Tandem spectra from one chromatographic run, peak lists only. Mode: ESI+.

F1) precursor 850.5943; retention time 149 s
104.105 [1] | 465.236 [10] | 487.287 [10] | 487.321 [1] | 546.349 [46]
547.373 [1] | 568.336 [6] | 850.591 [100]

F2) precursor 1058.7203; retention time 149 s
487.276 [1] | 524.371 [6] | 538.393 [1] | 546.356 [4] | 562.331 [1]
797.048 [1] | 1047.736 [28] | 1048.724 [1] | 1048.754 [1] | 1058.723 [100]

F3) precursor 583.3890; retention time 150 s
163.111 [2] | 184.072 [5] | 203.142 [2] | 219.174 [100] | 507.365 [4]
510.296 [1] | 524.370 [9] | 525.375 [60] | 566.360 [2] | 583.389 [65]

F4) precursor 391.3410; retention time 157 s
89.060 [3] | 113.133 [3] | 133.086 [3] | 149.023 [100] | 167.032 [16]
195.124 [18] | 251.043 [3] | 261.139 [4] | 279.158 [9] | 309.213 [5]

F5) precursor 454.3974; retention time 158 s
133.085 [3] | 239.151 [8] | 240.153 [14] | 241.154 [11] | 391.356 [5]
401.341 [5] | 413.269 [3] | 419.346 [5] | 437.377 [13] | 454.394 [100]

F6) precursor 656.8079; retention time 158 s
526.188 [4] | 527.188 [7] | 581.245 [14] | 582.246 [8] | 583.251 [37]
637.306 [46] | 639.314 [100] | 640.317 [6] | 654.335 [7] | 656.811 [14]

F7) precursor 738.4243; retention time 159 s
101.108 [1] | 102.091 [2] | 102.128 [15] | 525.178 [1] | 581.248 [7]
637.306 [25] | 659.280 [1] | 738.421 [100]

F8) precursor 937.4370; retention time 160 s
301.140 [35] | 659.291 [86] | 937.443 [100]

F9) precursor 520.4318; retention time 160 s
184.073 [35] | 251.187 [9] | 279.234 [15] | 377.094 [12] | 433.160 [18]
467.391 [21] | 485.403 [13] | 503.232 [10] | 503.411 [100] | 520.437 [56]

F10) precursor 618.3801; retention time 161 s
88.077 [1] | 88.113 [25] | 119.084 [1] | 337.234 [2] | 338.238 [3]
339.256 [3] | 340.250 [3] | 397.218 [3] | 531.273 [6] | 618.382 [100]

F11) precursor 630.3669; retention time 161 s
100.112 [11] | 119.088 [15] | 133.064 [6] | 263.127 [9] | 397.203 [5]
411.173 [14] | 506.372 [6] | 531.278 [100] | 598.427 [5] | 600.312 [55]

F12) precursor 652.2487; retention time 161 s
184.074 [8] | 321.220 [2] | 579.210 [2] | 579.233 [2] | 635.298 [100]
637.294 [4] | 637.315 [6]

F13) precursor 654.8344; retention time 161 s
337.024 [6] | 393.087 [6] | 469.119 [4] | 525.182 [18] | 526.184 [2]
581.244 [62] | 582.248 [10] | 637.306 [100] | 638.313 [37] | 654.833 [2]

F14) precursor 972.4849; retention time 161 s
525.177 [2] | 581.245 [14] | 637.307 [100] | 638.313 [4] | 654.336 [40]
655.343 [2] | 972.486 [34]

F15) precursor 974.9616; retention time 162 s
581.244 [13] | 637.306 [100] | 638.312 [7] | 639.310 [6] | 640.320 [3]
654.333 [24] | 655.342 [3] | 659.289 [67] | 966.450 [5] | 974.961 [96]

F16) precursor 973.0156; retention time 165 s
525.182 [2] | 581.243 [13] | 582.247 [5] | 637.307 [100] | 638.309 [49]
654.331 [33] | 655.334 [16]

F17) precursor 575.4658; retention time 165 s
149.026 [9] | 205.085 [7] | 279.166 [8] | 280.160 [7] | 403.358 [8]
475.389 [6] | 531.281 [10] | 539.450 [6] | 557.457 [44] | 575.468 [100]

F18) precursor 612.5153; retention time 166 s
279.235 [53] | 297.246 [16] | 315.254 [20] | 391.355 [13] | 405.377 [14]
435.356 [11] | 559.473 [40] | 577.484 [100] | 595.497 [81] | 612.519 [41]

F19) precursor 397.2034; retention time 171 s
97.061 [4] | 113.061 [5] | 119.085 [49] | 133.065 [14] | 135.084 [6]
263.124 [16] | 263.135 [6] | 281.249 [4] | 329.294 [4] | 397.201 [100]

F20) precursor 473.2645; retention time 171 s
59.063 [12] | 145.106 [1] | 157.101 [1] | 305.185 [1] | 305.203 [2]
306.193 [3] | 306.217 [1] | 353.228 [1] | 473.265 [100]

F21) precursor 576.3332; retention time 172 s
119.085 [21] | 133.063 [6] | 243.105 [2] | 263.127 [8] | 307.120 [4]
397.200 [14] | 411.182 [6] | 531.276 [100] | 558.467 [2] | 576.334 [65]

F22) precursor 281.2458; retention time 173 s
121.029 [3] | 123.037 [6] | 149.024 [59] | 150.026 [88] | 151.028 [100]
205.085 [3] | 206.091 [10] | 207.090 [17] | 263.242 [6] | 281.244 [17]

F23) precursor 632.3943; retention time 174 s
100.108 [4] | 101.109 [4] | 102.128 [19] | 119.087 [2] | 531.298 [2]
533.283 [5] | 542.142 [2] | 545.300 [2] | 569.467 [2] | 632.389 [100]

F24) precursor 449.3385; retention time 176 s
59.062 [100] | 149.025 [5] | 307.259 [7] | 403.346 [4] | 403.363 [4]
413.326 [6] | 413.343 [15] | 417.329 [4] | 431.351 [15] | 431.371 [17]

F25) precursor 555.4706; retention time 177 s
223.062 [16] | 224.063 [12] | 266.998 [14] | 267.999 [14] | 282.052 [14]
355.069 [28] | 356.073 [63] | 371.103 [37] | 372.103 [100] | 555.469 [29]

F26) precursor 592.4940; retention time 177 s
279.232 [12] | 291.230 [5] | 403.353 [12] | 475.380 [5] | 511.458 [4]
521.432 [5] | 539.445 [19] | 557.458 [89] | 575.469 [100] | 592.488 [54]

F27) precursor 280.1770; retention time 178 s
65.039 [1] | 93.035 [1] | 121.027 [5] | 122.032 [4] | 149.023 [94]
150.026 [100] | 205.086 [5] | 206.089 [17]

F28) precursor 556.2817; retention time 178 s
159.079 [14] | 175.014 [3] | 231.078 [5] | 355.072 [5] | 357.070 [10]
371.105 [6] | 373.101 [16] | 483.195 [8] | 539.259 [100] | 556.278 [16]

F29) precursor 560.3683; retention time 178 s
104.105 [2] | 146.978 [2] | 319.255 [1] | 361.078 [1] | 501.296 [19]
501.319 [7] | 560.374 [100]

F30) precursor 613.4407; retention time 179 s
279.233 [30] | 280.236 [33] | 297.248 [36] | 335.116 [27] | 335.139 [30]
560.476 [25] | 578.476 [42] | 578.501 [67] | 596.487 [100] | 596.518 [36]

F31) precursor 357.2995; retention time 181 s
88.108 [21] | 93.069 [22] | 111.117 [12] | 265.254 [84] | 267.000 [19]
268.995 [75] | 296.959 [20] | 322.182 [41] | 339.290 [100] | 340.337 [42]

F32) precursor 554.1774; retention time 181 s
207.032 [9] | 223.063 [24] | 267.000 [15] | 281.051 [19] | 297.084 [6]
355.071 [67] | 371.103 [100] | 519.144 [5] | 537.151 [14] | 554.178 [31]

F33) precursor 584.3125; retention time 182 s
159.083 [18] | 295.227 [30] | 301.140 [55] | 531.461 [16] | 539.246 [100]
539.262 [85] | 549.450 [49] | 567.433 [33] | 567.458 [58] | 567.499 [58]

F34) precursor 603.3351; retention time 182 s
59.062 [4] | 183.035 [1] | 229.001 [1] | 229.011 [3] | 323.277 [5]
379.103 [2] | 435.169 [10] | 545.278 [2] | 545.290 [2] | 603.336 [100]

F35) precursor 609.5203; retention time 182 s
59.060 [8] | 167.072 [25] | 184.078 [10] | 279.225 [5] | 293.218 [6]
415.348 [8] | 433.370 [100] | 592.462 [7] | 592.479 [17] | 609.527 [23]

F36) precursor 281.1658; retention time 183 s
122.033 [3] | 123.036 [4] | 149.024 [52] | 150.026 [98] | 151.028 [100]
205.085 [7] | 206.088 [10] | 207.091 [13] | 263.231 [3] | 281.166 [25]

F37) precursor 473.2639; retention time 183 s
59.063 [14] | 88.113 [7] | 413.257 [1] | 413.282 [2] | 420.395 [1]
473.265 [100]

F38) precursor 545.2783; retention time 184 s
144.945 [1] | 165.031 [3] | 183.042 [9] | 229.003 [25] | 379.109 [9]
435.169 [100] | 545.281 [42]

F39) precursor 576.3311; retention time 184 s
119.085 [21] | 133.065 [5] | 235.153 [2] | 263.129 [9] | 307.123 [4]
397.202 [10] | 411.181 [5] | 531.276 [100] | 558.458 [2] | 576.335 [67]

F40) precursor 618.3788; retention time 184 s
88.113 [17] | 119.089 [2] | 161.130 [2] | 337.238 [3] | 338.242 [2]
455.346 [2] | 531.272 [7] | 545.280 [3] | 573.322 [5] | 618.374 [100]

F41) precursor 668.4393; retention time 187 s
59.063 [9] | 310.213 [4] | 323.241 [2] | 324.232 [2] | 608.251 [3]
608.481 [9] | 608.517 [7] | 651.323 [6] | 666.342 [3] | 668.436 [100]

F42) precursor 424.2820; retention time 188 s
237.153 [3] | 239.152 [6] | 323.225 [100] | 341.225 [2] | 364.246 [7]
383.249 [13] | 383.297 [2] | 401.254 [2] | 407.339 [4] | 424.282 [4]

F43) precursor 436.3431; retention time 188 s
149.021 [33] | 269.251 [14] | 365.330 [9] | 377.130 [35] | 383.333 [24]
391.283 [38] | 401.346 [56] | 419.306 [10] | 419.343 [40] | 436.346 [100]

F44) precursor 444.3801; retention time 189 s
59.062 [25] | 310.210 [9] | 323.230 [24] | 324.230 [48] | 384.250 [9]
384.270 [7] | 409.362 [7] | 427.373 [10] | 427.390 [6] | 444.379 [100]

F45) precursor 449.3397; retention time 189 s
59.062 [32] | 104.992 [6] | 243.013 [8] | 315.228 [8] | 367.281 [100]
389.259 [32] | 403.346 [8] | 414.298 [4] | 431.319 [5] | 431.366 [14]

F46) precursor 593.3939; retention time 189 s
307.111 [23] | 363.170 [89] | 419.240 [62] | 475.295 [16] | 537.288 [12]
557.450 [18] | 558.452 [39] | 558.473 [48] | 575.478 [12] | 576.470 [100]

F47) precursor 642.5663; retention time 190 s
263.233 [6] | 281.246 [18] | 302.149 [5] | 317.263 [11] | 361.230 [14]
362.242 [18] | 369.342 [4] | 607.520 [15] | 625.487 [5] | 642.561 [100]

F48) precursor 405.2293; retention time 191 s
59.065 [2] | 81.068 [3] | 95.083 [2] | 307.263 [2] | 323.226 [92]
341.225 [6] | 345.213 [11] | 364.256 [9] | 387.317 [2] | 405.227 [100]

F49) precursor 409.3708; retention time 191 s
149.022 [22] | 150.024 [10] | 251.181 [14] | 308.249 [11] | 327.220 [20]
351.308 [100] | 368.296 [10] | 391.356 [18] | 392.289 [47] | 392.361 [8]

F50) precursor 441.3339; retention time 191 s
323.226 [35] | 381.184 [5] | 381.267 [6] | 383.257 [4] | 383.322 [4]
406.372 [11] | 423.285 [2] | 423.385 [4] | 424.372 [4] | 441.333 [100]

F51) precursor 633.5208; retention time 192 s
59.062 [41] | 353.204 [73] | 353.262 [12] | 532.367 [15] | 571.481 [5]
573.394 [10] | 597.334 [21] | 597.443 [47] | 616.173 [100] | 616.216 [11]

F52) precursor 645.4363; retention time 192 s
301.077 [7] | 301.143 [100] | 361.155 [2] | 367.284 [15] | 585.399 [2]
610.452 [3] | 613.449 [4] | 627.469 [2] | 645.431 [12]

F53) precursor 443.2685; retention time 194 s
309.210 [44] | 323.226 [100] | 327.221 [1] | 341.238 [4] | 383.247 [25]
443.269 [39]

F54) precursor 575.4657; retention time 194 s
149.023 [6] | 205.088 [6] | 279.162 [7] | 280.162 [8] | 516.304 [2]
516.322 [3] | 539.440 [5] | 557.461 [17] | 558.459 [3] | 575.467 [100]

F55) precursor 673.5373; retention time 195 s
315.227 [1] | 329.244 [100] | 367.283 [16] | 389.266 [4] | 673.538 [77]

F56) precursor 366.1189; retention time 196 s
88.075 [4] | 88.087 [2] | 88.113 [100] | 279.098 [3] | 296.909 [8]
325.214 [3] | 325.231 [7] | 325.239 [4] | 331.256 [7]

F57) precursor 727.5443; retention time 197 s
309.208 [9] | 323.226 [5] | 383.253 [7] | 443.265 [18] | 607.500 [8]
667.520 [100] | 689.508 [1] | 727.537 [12]

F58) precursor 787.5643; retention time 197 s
184.071 [7] | 309.210 [11] | 443.266 [48] | 443.348 [10] | 653.497 [6]
667.513 [6] | 667.536 [3] | 727.462 [5] | 727.548 [24] | 787.569 [100]

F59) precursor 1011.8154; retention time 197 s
309.204 [2] | 635.484 [2] | 665.409 [1] | 667.518 [64] | 727.533 [7]
727.579 [3] | 951.695 [2] | 951.723 [2] | 951.754 [2] | 1011.811 [100]

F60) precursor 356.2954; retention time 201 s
59.062 [2] | 88.114 [2] | 307.265 [1] | 321.274 [1] | 321.310 [2]
338.205 [3] | 339.228 [2] | 339.290 [3] | 339.326 [23] | 356.292 [100]

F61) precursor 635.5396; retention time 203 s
59.062 [11] | 301.148 [2] | 329.241 [4] | 355.214 [7] | 553.262 [3]
575.366 [3] | 599.411 [2] | 599.462 [2] | 617.454 [2] | 635.536 [100]

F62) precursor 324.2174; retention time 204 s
146.060 [2] | 149.023 [57] | 205.086 [20] | 263.989 [1] | 279.091 [2]
279.160 [57] | 289.172 [2] | 289.212 [5] | 306.233 [2] | 324.219 [100]

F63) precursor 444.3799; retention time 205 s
59.063 [27] | 185.112 [10] | 310.218 [6] | 324.222 [19] | 324.241 [15]
381.381 [7] | 384.244 [20] | 409.366 [17] | 427.375 [5] | 444.382 [100]

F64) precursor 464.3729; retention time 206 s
74.098 [48] | 207.029 [4] | 223.064 [9] | 341.020 [6] | 343.023 [5]
429.092 [12] | 429.377 [7] | 446.368 [4] | 446.399 [4] | 464.376 [100]

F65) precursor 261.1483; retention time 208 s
98.975 [100] | 99.982 [38] | 140.006 [57] | 141.037 [10] | 158.997 [32]
159.030 [29] | 160.035 [48] | 201.070 [6] | 261.146 [47]

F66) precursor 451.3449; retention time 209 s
59.062 [100] | 60.066 [31] | 173.078 [42] | 389.252 [12] | 416.359 [50]
416.371 [19] | 433.383 [19] | 434.155 [25] | 434.369 [47] | 434.396 [13]

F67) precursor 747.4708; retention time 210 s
177.093 [7] | 276.098 [11] | 438.200 [10] | 506.194 [26] | 562.249 [37]
600.304 [7] | 618.316 [96] | 674.380 [47] | 730.442 [31] | 747.470 [100]

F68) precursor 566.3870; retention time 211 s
119.084 [29] | 279.191 [8] | 415.292 [8] | 429.276 [16] | 510.190 [12]
531.447 [10] | 548.378 [38] | 549.357 [100] | 549.458 [19] | 566.387 [99]

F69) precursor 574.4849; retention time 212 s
149.021 [26] | 205.080 [22] | 277.218 [12] | 279.157 [70] | 279.229 [9]
515.308 [9] | 539.440 [5] | 556.435 [7] | 557.457 [64] | 574.477 [100]

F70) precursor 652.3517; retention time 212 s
88.114 [20] | 261.109 [3] | 608.230 [5] | 635.355 [7] | 652.353 [100]

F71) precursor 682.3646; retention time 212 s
59.065 [9] | 88.114 [3] | 119.087 [5] | 292.119 [3] | 531.273 [15]
622.278 [18] | 637.333 [46] | 665.333 [8] | 665.351 [35] | 682.359 [100]

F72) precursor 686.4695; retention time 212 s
113.132 [3] | 149.023 [23] | 167.034 [6] | 205.085 [7] | 261.146 [3]
279.159 [30] | 391.285 [100] | 408.316 [6] | 624.193 [1]

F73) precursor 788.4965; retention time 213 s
59.061 [2] | 184.065 [2] | 184.080 [2] | 398.303 [1] | 603.540 [2]
728.519 [3] | 729.389 [3] | 770.505 [5] | 771.412 [2] | 788.508 [100]

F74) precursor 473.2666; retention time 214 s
59.062 [15] | 83.063 [1] | 231.022 [1] | 301.142 [3] | 413.264 [25]
414.267 [4] | 415.254 [1] | 420.394 [3] | 456.334 [2] | 473.264 [100]

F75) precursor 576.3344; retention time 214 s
119.085 [26] | 133.063 [8] | 279.127 [5] | 307.118 [8] | 397.194 [13]
397.213 [5] | 411.191 [5] | 531.269 [91] | 559.454 [4] | 576.331 [100]

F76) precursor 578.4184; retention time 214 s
184.072 [7] | 524.452 [2] | 525.464 [2] | 533.285 [8] | 542.464 [7]
543.480 [5] | 560.411 [8] | 560.481 [28] | 561.494 [2] | 578.421 [100]

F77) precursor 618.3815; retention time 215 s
88.112 [16] | 455.356 [1] | 531.263 [1] | 531.288 [2] | 559.172 [2]
559.188 [1] | 573.341 [1] | 583.421 [1] | 601.518 [1] | 618.380 [100]

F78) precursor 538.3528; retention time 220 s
119.085 [8] | 177.090 [20] | 193.159 [5] | 253.181 [11] | 385.243 [6]
387.254 [32] | 480.259 [10] | 503.427 [6] | 521.326 [25] | 538.355 [100]

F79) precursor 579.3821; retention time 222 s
301.068 [1] | 301.140 [100] | 525.476 [1] | 561.485 [6] | 579.384 [7]

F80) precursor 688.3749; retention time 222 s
105.070 [6] | 149.024 [6] | 285.170 [6] | 392.284 [8] | 393.290 [9]
431.229 [28] | 549.263 [8] | 551.289 [45] | 671.341 [52] | 688.375 [100]

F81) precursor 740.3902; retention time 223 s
88.112 [10] | 184.077 [2] | 413.263 [1] | 414.263 [2] | 414.280 [1]
680.259 [1] | 681.415 [1] | 699.250 [1] | 723.364 [2] | 740.394 [100]

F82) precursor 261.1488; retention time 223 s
98.976 [100] | 99.979 [56] | 140.004 [35] | 141.002 [23] | 159.032 [15]
160.000 [17] | 160.035 [23] | 201.061 [36] | 226.182 [18] | 243.216 [22]

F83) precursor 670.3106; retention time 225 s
329.097 [1] | 541.158 [6] | 597.223 [20] | 653.284 [100] | 670.312 [25]

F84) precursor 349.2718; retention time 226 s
59.060 [1] | 71.062 [4] | 81.072 [1] | 185.965 [2] | 211.196 [3]
272.973 [3] | 296.922 [1] | 314.282 [2] | 314.926 [3] | 349.270 [100]

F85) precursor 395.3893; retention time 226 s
83.085 [9] | 97.104 [6] | 123.112 [12] | 151.029 [11] | 157.123 [6]
213.178 [13] | 217.054 [13] | 359.373 [14] | 377.347 [7] | 395.392 [100]

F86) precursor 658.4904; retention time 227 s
133.065 [3] | 177.089 [21] | 459.248 [2] | 459.274 [1] | 598.418 [2]
598.455 [2] | 614.824 [2] | 656.203 [2] | 658.489 [100]

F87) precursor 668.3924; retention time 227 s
165.031 [1] | 353.177 [4] | 353.194 [4] | 595.266 [1] | 595.289 [3]
595.316 [4] | 651.357 [100] | 668.383 [19]

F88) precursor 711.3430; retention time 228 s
59.062 [38] | 59.068 [10] | 266.961 [11] | 266.974 [54] | 266.985 [16]
413.261 [100] | 583.096 [63] | 609.115 [65] | 651.264 [50] | 651.302 [33]

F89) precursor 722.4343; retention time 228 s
88.114 [12] | 184.071 [1] | 291.221 [1] | 705.376 [6] | 705.472 [9]
722.432 [100]

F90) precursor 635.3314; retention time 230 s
59.061 [2] | 163.109 [2] | 219.174 [3] | 361.096 [2] | 467.131 [5]
523.196 [10] | 575.338 [1] | 579.262 [17] | 618.425 [1] | 635.327 [100]

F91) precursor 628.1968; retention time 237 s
223.063 [22] | 267.000 [16] | 281.051 [15] | 341.018 [15] | 355.071 [79]
371.102 [100] | 429.090 [15] | 445.121 [29] | 593.161 [8] | 628.196 [91]

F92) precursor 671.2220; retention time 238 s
59.063 [12] | 301.142 [1] | 393.294 [8] | 393.307 [2] | 610.865 [1]
635.402 [2] | 654.269 [2] | 654.295 [2] | 669.075 [2] | 671.226 [100]

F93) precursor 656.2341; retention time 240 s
171.087 [22] | 177.128 [23] | 596.415 [14] | 597.432 [14] | 611.293 [42]
620.413 [28] | 620.431 [14] | 639.286 [100] | 639.300 [81] | 639.322 [90]

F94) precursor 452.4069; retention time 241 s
59.063 [5] | 157.105 [2] | 174.147 [3] | 189.165 [4] | 239.144 [2]
319.274 [3] | 333.270 [4] | 399.356 [5] | 417.373 [100] | 435.385 [70]

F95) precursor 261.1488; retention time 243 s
98.973 [100] | 99.979 [36] | 140.002 [23] | 141.009 [24] | 158.994 [18]
160.042 [25] | 201.018 [42] | 201.052 [51] | 220.055 [18] | 261.151 [22]

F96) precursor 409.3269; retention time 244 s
71.087 [3] | 149.023 [54] | 150.026 [28] | 167.033 [12] | 168.035 [6]
279.158 [5] | 280.164 [8] | 391.272 [4] | 392.289 [78] | 409.328 [100]

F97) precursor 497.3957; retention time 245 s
59.062 [16] | 184.072 [17] | 261.037 [14] | 377.136 [19] | 415.280 [42]
437.299 [10] | 461.399 [8] | 462.407 [22] | 479.323 [11] | 497.400 [100]

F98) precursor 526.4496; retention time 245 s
88.111 [100] | 185.075 [59] | 383.166 [33] | 413.274 [69] | 473.431 [37]
473.452 [38] | 491.366 [47] | 491.449 [78] | 508.374 [33] | 509.426 [28]

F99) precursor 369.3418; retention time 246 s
59.062 [65] | 85.066 [20] | 119.090 [16] | 147.115 [17] | 164.954 [19]
183.107 [39] | 266.974 [71] | 301.137 [100] | 324.324 [39] | 324.337 [39]

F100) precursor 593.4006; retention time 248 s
159.079 [9] | 161.096 [11] | 335.169 [12] | 396.367 [8] | 537.223 [27]
558.429 [13] | 576.464 [20] | 576.493 [15] | 584.948 [8] | 593.399 [100]

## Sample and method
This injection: run type: pooled QC
Dataset: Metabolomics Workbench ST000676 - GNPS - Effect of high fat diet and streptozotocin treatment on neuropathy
